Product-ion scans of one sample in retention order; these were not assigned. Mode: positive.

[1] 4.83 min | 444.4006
427.3800 999
409.3681 602
111.0428 160
129.0545 152
101.0599 91
254.2897 44

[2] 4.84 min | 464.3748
74.0979 999
59.0624 738
447.4110 477
419.3143 349
446.3896 292
447.1165 255
447.3888 225
429.3619 186
423.3138 111
404.3821 103
419.2967 94
111.0888 73
446.4149 65
429.0922 64
139.1197 63
417.3116 63
149.0202 59
360.0118 58
419.3280 52
419.3974 47
320.2873 46
123.0832 43
334.3157 42
302.1422 40
282.3109 39
275.1925 38
256.2890 37
254.2880 37
223.0620 34
446.3480 32
431.0935 32

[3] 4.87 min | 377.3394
377.3408 999
256.9646 153
261.0413 62
360.3557 36
268.2674 25
360.3391 25
317.0161 23
217.0572 22
342.3253 20
342.2978 18
160.9942 16
217.0476 16
204.9785 12
296.3360 11
59.0618 10
98.9784 9
316.9780 8

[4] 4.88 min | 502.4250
502.4176 999
485.3458 564
456.4011 252
484.4209 248
359.2132 180
484.4402 142
282.3079 135
88.1154 71
446.3942 68
201.1335 61
291.2290 55
421.3551 44
482.9002 24
442.3507 23
442.3774 23
88.1109 20
157.0996 13
118.0687 12

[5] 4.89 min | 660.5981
270.3146 999
184.0718 326
382.3375 42

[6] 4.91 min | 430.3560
430.3561 999
295.2978 339
354.3425 233
413.3761 117
311.2912 115
354.3270 112
366.3701 110
85.0674 93
413.3633 76
255.2084 49
413.3543 47
75.0479 40
102.1273 35
263.2690 25
384.3224 15
85.0574 14
301.1415 13
171.1055 10

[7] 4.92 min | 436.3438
436.3461 999
419.3118 411
149.0216 406
391.2867 272
377.1379 92
394.3238 67
394.3392 60
279.1600 54
275.1591 46
419.3713 43
418.4160 31
394.2180 30
394.4030 30
376.3577 30
376.2761 30
293.1833 29
282.3193 26
274.2106 25
261.0404 24
57.0712 22
167.0314 19
113.1347 18
85.1021 18
113.0579 16
353.2012 14
127.1553 13
261.0490 12
71.0941 10
59.0633 9

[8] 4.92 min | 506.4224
489.3396 999
506.4213 676
88.1124 390
377.2112 372
433.2760 201
376.2115 107
433.2899 69
432.2779 65
488.4066 44
321.1501 43
320.1510 43
264.0830 29

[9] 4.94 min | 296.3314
149.0226 999
296.3311 253
279.1581 192
205.0851 167
121.0280 35

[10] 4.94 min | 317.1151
317.1179 999
256.9618 195
197.0952 108
128.9580 37
59.0630 12

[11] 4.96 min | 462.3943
462.3969 999
444.3857 617
254.2848 251
296.2942 94
341.0132 71
445.1252 51
277.1169 49
429.1165 39
429.0793 33
445.3745 31
207.0360 31
341.0290 29
445.3237 22
445.0971 17
58.0658 14

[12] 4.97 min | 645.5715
645.5643 999
585.3044 538
628.4287 438
366.4099 71
366.3699 56
159.1113 46
105.0715 45
367.4346 42
88.1105 41
628.4807 37
603.3000 36
367.3710 28
219.0766 11

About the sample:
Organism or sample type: Mus musculus
Treatment: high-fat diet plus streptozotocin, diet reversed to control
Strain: C57BL/6
Material: dorsal root ganglia
Time: 24 weeks of age
Study: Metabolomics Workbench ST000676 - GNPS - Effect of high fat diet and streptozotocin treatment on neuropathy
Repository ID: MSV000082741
